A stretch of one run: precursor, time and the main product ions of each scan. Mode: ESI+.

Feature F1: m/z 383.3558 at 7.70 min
381.298 | 13
366.359 | 6
338.344 | 9
240.923 | 6
127.107 | 6
110.106 | 12
109.101 | 100
109.079 | 9
87.048 | 6
80.949 | 5

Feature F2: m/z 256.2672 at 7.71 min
256.266 | 100
238.135 | 7
217.108 | 4
195.014 | 8
190.020 | 5
148.985 | 3
127.111 | 5
97.103 | 5
84.081 | 9
83.051 | 5

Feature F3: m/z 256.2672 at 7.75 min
256.265 | 100
238.248 | 3
229.136 | 4
226.121 | 4
221.140 | 5
196.206 | 3
170.967 | 3
166.064 | 7
138.907 | 5
110.054 | 6

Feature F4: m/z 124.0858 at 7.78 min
124.088 | 100
83.061 | 2

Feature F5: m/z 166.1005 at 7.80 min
166.100 | 93
148.088 | 10
127.085 | 4
125.095 | 6
125.073 | 12
124.088 | 100
120.086 | 5
113.944 | 5
84.043 | 5
81.042 | 4

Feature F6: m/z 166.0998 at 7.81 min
166.099 | 100
151.013 | 3
149.088 | 6
125.075 | 12
124.088 | 86
120.083 | 8
84.043 | 4
83.060 | 7

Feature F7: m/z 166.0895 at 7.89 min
149.086 | 5
126.076 | 6
125.085 | 4
125.069 | 3
124.088 | 100
107.060 | 4
84.044 | 3
81.042 | 3

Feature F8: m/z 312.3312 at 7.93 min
312.332 | 100
310.315 | 6
276.209 | 7
270.279 | 13
264.704 | 6
202.136 | 7
171.033 | 6
105.034 | 6
85.099 | 6
82.948 | 6

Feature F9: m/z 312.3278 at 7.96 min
312.330 | 100
306.908 | 4
270.279 | 11
243.941 | 3
242.853 | 4
195.014 | 3
175.109 | 3
108.995 | 3
88.074 | 3
79.020 | 3

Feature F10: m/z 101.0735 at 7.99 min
101.071 | 100
84.088 | 5
83.086 | 9
75.110 | 9

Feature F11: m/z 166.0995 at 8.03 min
166.098 | 100
150.067 | 5
149.067 | 2
125.074 | 8
124.088 | 72
120.083 | 2
107.054 | 2
85.042 | 4
84.043 | 3
83.058 | 3

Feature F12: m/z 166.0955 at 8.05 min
166.099 | 100
162.848 | 4
161.995 | 3
150.061 | 3
149.076 | 4
148.089 | 7
126.101 | 3
125.073 | 4
124.087 | 89
123.090 | 5

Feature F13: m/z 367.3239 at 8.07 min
367.323 | 58
365.195 | 9
365.140 | 100
297.989 | 7
289.130 | 9
232.999 | 7
173.079 | 6
135.116 | 8
132.012 | 8
87.095 | 10

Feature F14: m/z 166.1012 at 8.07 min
166.099 | 100
149.062 | 2
148.089 | 16
127.026 | 3
125.078 | 9
124.088 | 79
123.084 | 3
120.079 | 6
107.060 | 3
83.061 | 3

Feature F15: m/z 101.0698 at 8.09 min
101.070 | 100
83.084 | 18

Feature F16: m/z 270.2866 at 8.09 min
270.284 | 100
251.891 | 5
241.138 | 3
230.147 | 20
229.157 | 3
229.079 | 3
185.095 | 4
181.083 | 4

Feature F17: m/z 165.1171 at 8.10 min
165.113 | 47
149.083 | 5
148.086 | 7
138.112 | 5
125.082 | 11
124.089 | 100
123.077 | 4
107.059 | 6
83.061 | 10
81.043 | 6

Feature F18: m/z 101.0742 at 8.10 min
101.071 | 100
83.083 | 16
83.047 | 7

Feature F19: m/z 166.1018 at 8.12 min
166.099 | 85
163.856 | 4
148.088 | 10
125.091 | 7
125.074 | 4
124.088 | 100
122.086 | 3
84.022 | 5
83.060 | 5
81.044 | 3

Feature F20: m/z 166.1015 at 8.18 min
166.101 | 100
151.008 | 3
148.086 | 3
125.086 | 9
124.089 | 75
124.059 | 4
116.968 | 2
107.059 | 5
84.043 | 3
81.044 | 3

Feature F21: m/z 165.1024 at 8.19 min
148.089 | 15
125.092 | 9
125.073 | 31
124.089 | 100
124.062 | 6
123.091 | 6
107.063 | 17

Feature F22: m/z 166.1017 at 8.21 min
166.100 | 100
149.084 | 3
148.092 | 14
125.085 | 14
124.088 | 84
120.082 | 3
107.061 | 3
84.960 | 3
84.043 | 7
81.041 | 4

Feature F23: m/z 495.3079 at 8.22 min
495.303 | 100
472.317 | 9
366.071 | 9
363.874 | 9
346.988 | 9
258.008 | 13
235.143 | 10
184.887 | 12
158.967 | 10
96.052 | 10

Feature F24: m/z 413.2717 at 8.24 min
413.271 | 100
411.278 | 9
394.043 | 8
301.141 | 17
272.098 | 9
195.977 | 13
169.093 | 8
123.088 | 8
109.104 | 16
95.087 | 9

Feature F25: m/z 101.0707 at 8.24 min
101.072 | 100
83.090 | 12

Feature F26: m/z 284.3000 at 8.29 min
284.297 | 100
279.902 | 11
266.170 | 10
265.268 | 7
245.126 | 9
230.123 | 6
224.107 | 6
167.034 | 7
90.982 | 8
80.947 | 6

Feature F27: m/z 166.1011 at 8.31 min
166.101 | 100
151.017 | 2
149.061 | 3
148.095 | 7
125.080 | 7
125.043 | 2
124.089 | 71
85.030 | 2
83.062 | 2

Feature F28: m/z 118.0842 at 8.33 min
118.086 | 100
100.114 | 9
76.934 | 7

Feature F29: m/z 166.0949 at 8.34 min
149.111 | 5
149.086 | 6
148.087 | 11
125.091 | 8
125.071 | 10
124.089 | 100
123.091 | 4
98.925 | 5
85.043 | 4
84.042 | 4

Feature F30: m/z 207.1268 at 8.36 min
207.125 | 100
166.126 | 7
166.102 | 24
165.115 | 58
164.099 | 5
163.112 | 8
161.089 | 9
150.070 | 10
148.088 | 18
124.092 | 9

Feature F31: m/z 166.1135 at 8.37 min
148.085 | 5
138.103 | 3
126.077 | 3
125.073 | 12
124.089 | 100
123.092 | 3
120.083 | 2
84.041 | 6
83.063 | 3
83.000 | 5

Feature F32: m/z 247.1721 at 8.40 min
247.173 | 31
220.982 | 10
165.117 | 8
148.090 | 9
147.096 | 8
125.093 | 9
124.088 | 100
119.062 | 10
115.964 | 8
107.061 | 10

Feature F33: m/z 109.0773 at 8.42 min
109.078 | 100
86.993 | 6

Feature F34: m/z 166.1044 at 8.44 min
166.102 | 100
151.013 | 3
148.093 | 4
125.085 | 11
124.090 | 75
123.095 | 2
84.042 | 5
82.023 | 2
81.046 | 2

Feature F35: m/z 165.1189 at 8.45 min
148.089 | 23
147.095 | 4
125.073 | 6
124.089 | 100
121.083 | 6
116.981 | 4
107.050 | 4
85.042 | 4
84.044 | 3
81.045 | 5

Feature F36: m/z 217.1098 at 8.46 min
217.110 | 100
201.131 | 7
189.105 | 7
182.895 | 6
176.095 | 7
175.105 | 9
158.067 | 6
147.089 | 7
90.976 | 13
80.952 | 13

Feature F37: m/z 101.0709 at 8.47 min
101.072 | 100
101.016 | 3
100.113 | 20

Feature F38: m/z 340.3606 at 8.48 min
340.361 | 100
338.343 | 9
338.210 | 3
338.111 | 19
209.077 | 3
202.971 | 4
184.892 | 3
183.073 | 3
179.076 | 4
156.140 | 3

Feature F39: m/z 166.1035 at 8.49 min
150.065 | 4
126.091 | 4
125.093 | 5
125.069 | 12
124.087 | 100
123.066 | 4
122.087 | 4
110.072 | 4
107.059 | 6
84.045 | 10

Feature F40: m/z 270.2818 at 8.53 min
255.127 | 46
250.977 | 46
230.139 | 100
212.025 | 41
189.108 | 42
181.085 | 35
148.082 | 62
137.067 | 52
128.107 | 35
80.948 | 38

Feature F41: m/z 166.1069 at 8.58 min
149.066 | 3
148.078 | 7
125.087 | 5
125.069 | 13
124.086 | 100
123.091 | 3
108.066 | 3
107.056 | 3
84.044 | 8
83.058 | 3

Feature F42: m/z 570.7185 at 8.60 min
570.719 | 100
567.361 | 10
550.537 | 8
482.766 | 8
404.943 | 12
273.175 | 10
233.174 | 20
186.884 | 11
117.091 | 16
115.076 | 9

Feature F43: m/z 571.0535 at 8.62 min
571.055 | 100
346.761 | 7
292.241 | 6
273.186 | 10
247.837 | 6
195.018 | 7
186.124 | 21
175.134 | 10
117.089 | 8
81.030 | 7

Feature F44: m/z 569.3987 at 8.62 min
549.487 | 70
373.200 | 67
362.938 | 60
313.208 | 64
291.217 | 60
282.278 | 67
186.122 | 85
184.889 | 63
117.092 | 100
81.030 | 99

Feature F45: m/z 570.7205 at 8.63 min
570.718 | 100
267.174 | 8
248.169 | 7
247.824 | 6
244.160 | 7
186.121 | 7
175.132 | 7
117.092 | 12
87.046 | 6
81.029 | 11

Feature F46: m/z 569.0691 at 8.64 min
567.380 | 57
362.930 | 28
313.197 | 40
282.294 | 36
215.144 | 33
195.971 | 27
186.126 | 26
176.139 | 27
117.091 | 100
81.029 | 34

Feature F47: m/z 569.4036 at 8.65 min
563.381 | 38
267.182 | 27
233.171 | 38
226.948 | 30
215.144 | 71
186.122 | 80
175.135 | 37
117.093 | 100
117.075 | 31
81.029 | 46

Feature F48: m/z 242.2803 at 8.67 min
216.129 | 52
213.980 | 46
204.114 | 50
203.098 | 42
201.064 | 36
200.044 | 78
184.888 | 100
173.985 | 44
163.149 | 40
85.099 | 76

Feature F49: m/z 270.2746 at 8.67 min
253.257 | 51
231.123 | 77
230.141 | 100
230.096 | 32
197.110 | 40
171.112 | 40
149.076 | 92
147.054 | 41
146.095 | 55
132.992 | 51

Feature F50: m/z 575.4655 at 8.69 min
575.465 | 100
573.497 | 14
573.456 | 10
573.354 | 14
572.072 | 12
571.729 | 9
244.829 | 8
195.968 | 9
184.887 | 15
173.985 | 7

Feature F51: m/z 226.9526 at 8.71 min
187.067 | 8
182.889 | 7
176.973 | 5
161.969 | 8
158.967 | 18
145.948 | 10
142.996 | 6
135.993 | 6
119.975 | 6
90.976 | 100

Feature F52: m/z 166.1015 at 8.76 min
166.098 | 100
149.087 | 4
148.088 | 6
125.105 | 3
125.073 | 3
124.085 | 61
123.091 | 2
85.040 | 2
84.044 | 2
83.060 | 2

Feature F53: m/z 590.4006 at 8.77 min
590.401 | 100
588.881 | 8
588.554 | 44
587.548 | 90
389.246 | 10
252.882 | 9
244.166 | 8
215.146 | 14
117.090 | 11
81.027 | 10

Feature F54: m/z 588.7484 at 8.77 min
586.590 | 61
585.460 | 51
583.081 | 52
568.317 | 51
371.233 | 57
302.218 | 100
245.173 | 63
175.135 | 73
125.098 | 46
117.091 | 96

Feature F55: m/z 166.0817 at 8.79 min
148.089 | 4
125.088 | 7
125.073 | 9
124.087 | 100
108.008 | 3
85.040 | 6
85.018 | 3
84.083 | 4
84.042 | 5
83.060 | 4

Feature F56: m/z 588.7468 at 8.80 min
285.853 | 38
247.831 | 64
244.168 | 43
233.177 | 52
216.923 | 55
186.122 | 89
184.894 | 55
175.132 | 97
117.092 | 100
81.029 | 68

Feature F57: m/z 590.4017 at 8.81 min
590.401 | 100
588.551 | 29
587.550 | 81
302.211 | 4
247.833 | 5
244.166 | 4
215.150 | 5
186.125 | 14
117.089 | 19
81.026 | 7

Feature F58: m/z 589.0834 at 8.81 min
587.549 | 100
587.466 | 6
331.225 | 4
244.171 | 8
215.143 | 10
195.968 | 4
186.125 | 8
175.134 | 6
117.090 | 14
81.029 | 9

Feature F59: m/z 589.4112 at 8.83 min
587.548 | 100
331.227 | 4
291.217 | 5
273.190 | 6
247.831 | 3
244.164 | 4
215.148 | 8
175.134 | 4
117.090 | 9
81.031 | 6

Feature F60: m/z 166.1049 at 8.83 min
148.087 | 4
139.093 | 4
126.074 | 5
125.087 | 14
125.073 | 8
124.087 | 100
107.060 | 3
84.044 | 4
83.059 | 5
81.041 | 3

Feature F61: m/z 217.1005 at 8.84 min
217.104 | 100
200.119 | 4
176.087 | 4
173.990 | 4
159.053 | 4
123.079 | 4
90.982 | 7
90.960 | 5
82.942 | 4
80.945 | 9

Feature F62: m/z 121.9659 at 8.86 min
122.095 | 100
122.070 | 33
121.966 | 79
121.082 | 15

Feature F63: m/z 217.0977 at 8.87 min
184.101 | 44
177.071 | 33
176.083 | 46
171.077 | 50
148.007 | 52
134.071 | 44
90.976 | 100
80.933 | 69

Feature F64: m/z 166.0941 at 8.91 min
166.098 | 100
149.083 | 5
148.087 | 8
125.081 | 7
124.087 | 97
123.952 | 3
123.901 | 3
108.057 | 3
84.044 | 12
83.059 | 4

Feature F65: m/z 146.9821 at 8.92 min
146.981 | 54
133.959 | 24
131.953 | 4
130.027 | 8
123.964 | 100
123.897 | 5
104.046 | 19
104.008 | 7

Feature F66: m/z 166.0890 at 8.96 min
148.086 | 13
137.106 | 3
125.084 | 23
124.087 | 100
123.086 | 9
121.081 | 4
107.055 | 5
84.045 | 6
81.043 | 3
80.947 | 5

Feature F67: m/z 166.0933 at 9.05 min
151.012 | 4
149.070 | 5
148.083 | 8
137.072 | 3
125.074 | 16
124.086 | 100
123.076 | 3
120.979 | 4
107.057 | 5
84.044 | 4

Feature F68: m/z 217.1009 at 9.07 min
215.201 | 16
148.935 | 20
100.957 | 16
90.974 | 35
80.947 | 100

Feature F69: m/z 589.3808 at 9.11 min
589.386 | 19
587.701 | 4
587.550 | 100
433.668 | 4
334.941 | 4
310.314 | 5
263.956 | 4
259.014 | 4
203.123 | 4
184.886 | 8

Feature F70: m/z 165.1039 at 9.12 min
149.080 | 6
148.087 | 14
147.095 | 5
146.064 | 5
125.085 | 6
124.087 | 100
107.061 | 4
95.084 | 3
84.043 | 12
82.063 | 3

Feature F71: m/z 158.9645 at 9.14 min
108.984 | 4
90.976 | 100
86.044 | 5

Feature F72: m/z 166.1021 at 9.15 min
151.014 | 5
149.084 | 2
148.085 | 7
126.066 | 3
125.074 | 6
124.087 | 100
122.074 | 3
120.081 | 4
84.044 | 3
81.069 | 2

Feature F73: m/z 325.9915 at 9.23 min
208.981 | 6
203.144 | 8
195.099 | 6
190.041 | 8
181.081 | 13
158.963 | 46
157.998 | 8
124.087 | 5
90.977 | 100
85.022 | 5

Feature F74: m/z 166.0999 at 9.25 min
166.097 | 100
148.085 | 4
131.047 | 1
125.085 | 5
124.086 | 59
124.042 | 1
123.062 | 1
107.061 | 2
84.042 | 3
83.057 | 3

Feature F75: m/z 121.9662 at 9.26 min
121.966 | 100
83.058 | 14

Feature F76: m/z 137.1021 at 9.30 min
132.026 | 97
119.062 | 47
88.080 | 100

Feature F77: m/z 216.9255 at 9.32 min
199.096 | 28
176.070 | 26
158.962 | 32
157.023 | 26
123.069 | 34
118.964 | 34
93.044 | 26
90.976 | 100
82.943 | 30
80.949 | 80

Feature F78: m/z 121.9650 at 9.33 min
121.966 | 100
103.957 | 11
96.080 | 17
82.061 | 20
81.070 | 18
81.042 | 14

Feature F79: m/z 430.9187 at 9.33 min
429.289 | 50
428.290 | 11
412.374 | 7
391.117 | 7
247.122 | 9
226.950 | 100
184.882 | 9
158.964 | 16
92.953 | 7
90.974 | 10

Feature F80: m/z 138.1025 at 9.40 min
138.102 | 100
122.042 | 5

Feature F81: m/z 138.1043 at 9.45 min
121.076 | 75
120.069 | 75
110.053 | 100

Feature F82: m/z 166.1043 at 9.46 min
150.093 | 2
149.107 | 2
148.087 | 5
125.084 | 11
124.086 | 100
123.927 | 3
107.062 | 14

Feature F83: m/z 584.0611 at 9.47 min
584.061 | 54
582.368 | 100
582.278 | 44
581.333 | 50
494.900 | 42
337.155 | 33
337.119 | 33
195.974 | 36
158.962 | 33
90.976 | 35

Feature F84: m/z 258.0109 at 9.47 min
256.263 | 11
216.080 | 9
199.127 | 10
190.022 | 9
173.940 | 9
147.009 | 16
107.971 | 10
104.008 | 16
90.975 | 100
87.979 | 10

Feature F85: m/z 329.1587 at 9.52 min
329.160 | 100
327.188 | 17
207.148 | 10
207.128 | 17
191.017 | 9
166.098 | 11
158.966 | 11
148.017 | 11
124.089 | 17
90.977 | 11

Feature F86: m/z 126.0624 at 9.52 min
124.085 | 100
115.962 | 52
108.044 | 41
107.059 | 38
85.040 | 48
84.038 | 29
82.029 | 50

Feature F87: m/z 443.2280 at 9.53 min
443.225 | 100
441.255 | 83
441.215 | 85
345.186 | 63
331.950 | 68
283.123 | 48
255.123 | 48
155.110 | 48
102.080 | 49
90.974 | 48

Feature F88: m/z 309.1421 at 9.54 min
307.224 | 65
307.173 | 100
307.149 | 63
263.127 | 60
249.130 | 63
213.984 | 73
171.042 | 85
169.073 | 63
163.071 | 68
123.044 | 60

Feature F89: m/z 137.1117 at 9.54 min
123.075 | 28
121.081 | 100
109.101 | 38
98.048 | 45
97.076 | 50
81.046 | 45

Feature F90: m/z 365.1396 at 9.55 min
365.136 | 100
363.182 | 11
305.221 | 6
255.054 | 8
227.965 | 7
226.949 | 18
191.021 | 5
158.966 | 31
121.062 | 6
90.975 | 31

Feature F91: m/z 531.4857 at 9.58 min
531.485 | 100
529.379 | 10
418.822 | 9
405.231 | 11
312.923 | 10
237.224 | 11
226.953 | 70
195.968 | 9
158.964 | 27
90.977 | 57

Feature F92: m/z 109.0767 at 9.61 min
109.074 | 100
80.049 | 8

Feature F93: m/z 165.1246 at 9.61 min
149.085 | 5
148.088 | 22
125.072 | 14
124.086 | 100
123.091 | 4
110.069 | 3
107.059 | 9
84.042 | 11
83.060 | 5

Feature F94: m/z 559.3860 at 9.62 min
557.453 | 22
557.323 | 31
515.317 | 22
515.281 | 22
478.553 | 29
239.996 | 27
226.953 | 32
170.029 | 31
158.963 | 34
87.044 | 100

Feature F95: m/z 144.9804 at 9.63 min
144.982 | 28
131.961 | 12
123.964 | 5
122.968 | 2
121.965 | 100
85.041 | 5

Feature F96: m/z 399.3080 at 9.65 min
399.310 | 100
397.203 | 11
275.156 | 6
272.148 | 7
233.025 | 10
226.949 | 9
163.926 | 10
162.997 | 7
90.974 | 6
85.018 | 6

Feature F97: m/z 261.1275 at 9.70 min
261.128 | 100
218.121 | 8
203.072 | 5
199.085 | 5
193.050 | 6
148.081 | 5
148.006 | 15
138.107 | 6
126.026 | 35
107.962 | 5

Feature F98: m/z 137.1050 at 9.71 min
137.108 | 100
110.056 | 7
97.068 | 12
81.055 | 10

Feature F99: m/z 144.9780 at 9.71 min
144.980 | 33
131.963 | 12
123.962 | 3
122.974 | 2
121.966 | 100
85.038 | 2

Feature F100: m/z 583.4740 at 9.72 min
581.479 | 43
581.398 | 42
581.276 | 46
580.399 | 45
494.908 | 48
399.934 | 83
216.041 | 42
195.969 | 100
168.073 | 38
81.035 | 45

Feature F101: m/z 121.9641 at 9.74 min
122.097 | 77
122.074 | 18
122.053 | 7
121.966 | 100

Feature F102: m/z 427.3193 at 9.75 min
425.328 | 33
425.231 | 90
414.132 | 35
234.016 | 37
233.031 | 33
226.951 | 92
168.037 | 35
158.946 | 36
101.073 | 78
90.975 | 100

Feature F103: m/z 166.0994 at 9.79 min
166.097 | 100
150.072 | 2
149.093 | 2
148.086 | 3
147.093 | 2
125.081 | 6
124.087 | 60
122.095 | 1
107.049 | 1
83.063 | 2

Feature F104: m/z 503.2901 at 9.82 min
503.284 | 100
501.329 | 14
500.362 | 10
336.224 | 7
298.944 | 8
296.996 | 9
252.897 | 7
233.024 | 17
158.964 | 9
90.976 | 7

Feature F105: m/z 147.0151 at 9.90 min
134.963 | 2
133.959 | 11
131.964 | 5
130.021 | 4
123.964 | 100
122.969 | 5
121.967 | 7
118.971 | 2

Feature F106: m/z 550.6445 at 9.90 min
548.377 | 58
547.344 | 84
413.094 | 52
338.934 | 61
298.351 | 99
255.056 | 61
226.955 | 72
133.093 | 100
89.063 | 59
80.947 | 52

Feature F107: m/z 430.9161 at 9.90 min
429.375 | 8
429.280 | 41
428.314 | 15
428.287 | 7
310.354 | 7
226.952 | 100
159.966 | 7
158.963 | 24
147.015 | 13
90.976 | 19

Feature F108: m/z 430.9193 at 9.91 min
429.317 | 25
429.285 | 56
428.307 | 21
299.056 | 10
255.131 | 9
226.950 | 100
216.925 | 15
180.038 | 8
158.965 | 26
90.975 | 30

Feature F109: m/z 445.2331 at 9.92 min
445.239 | 100
443.332 | 54
443.241 | 7
331.945 | 9
313.107 | 6
283.100 | 6
264.955 | 5
263.960 | 14
195.976 | 6
183.900 | 5

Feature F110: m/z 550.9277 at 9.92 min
530.322 | 42
481.184 | 59
476.942 | 47
461.287 | 41
296.327 | 53
243.961 | 50
226.946 | 88
216.920 | 100
170.034 | 49
80.949 | 43

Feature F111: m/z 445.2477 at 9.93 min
445.241 | 100
443.337 | 78
443.223 | 16
391.317 | 6
331.944 | 21
316.973 | 10
226.958 | 7
226.941 | 6
184.888 | 7
90.976 | 10

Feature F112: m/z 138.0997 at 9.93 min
138.101 | 100
121.080 | 16
109.078 | 5
82.050 | 6

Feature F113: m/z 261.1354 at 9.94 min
261.132 | 100
259.116 | 11
179.149 | 6
178.098 | 5
176.043 | 5
148.011 | 6
126.028 | 16
93.983 | 6
90.976 | 63
88.978 | 5

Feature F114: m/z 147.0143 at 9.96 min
133.958 | 13
123.964 | 100
122.961 | 8
121.965 | 6
106.902 | 2
86.034 | 3

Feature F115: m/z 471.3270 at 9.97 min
471.330 | 100
469.243 | 13
301.000 | 7
266.984 | 8
256.972 | 9
233.027 | 13
211.046 | 8
191.025 | 11
139.075 | 8
90.983 | 8

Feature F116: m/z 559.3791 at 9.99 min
559.379 | 100
557.388 | 17
556.453 | 9
515.315 | 17
337.104 | 10
226.951 | 16
216.922 | 11
191.011 | 11
90.977 | 9
87.043 | 16

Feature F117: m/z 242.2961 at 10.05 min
213.967 | 38
203.081 | 34
195.968 | 100
172.019 | 41
163.096 | 50
160.977 | 43
160.088 | 40
159.067 | 33
121.091 | 50
90.975 | 43

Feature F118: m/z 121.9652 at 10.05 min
121.962 | 100
82.064 | 11
81.067 | 14
80.938 | 8

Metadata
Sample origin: Homo sapiens
Instrument: impact
Preparation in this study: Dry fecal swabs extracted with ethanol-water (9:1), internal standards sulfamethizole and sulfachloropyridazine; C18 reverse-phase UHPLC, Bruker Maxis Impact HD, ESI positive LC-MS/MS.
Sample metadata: method: C18 reverse phase, ESI positive, Maxis Impact HD; clinical group: healthy; time: day 6; material: feces; extract: ethanol-water (9:1)
Data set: Malawi Legume Study
Tags: Stool, metabolomics
MassIVE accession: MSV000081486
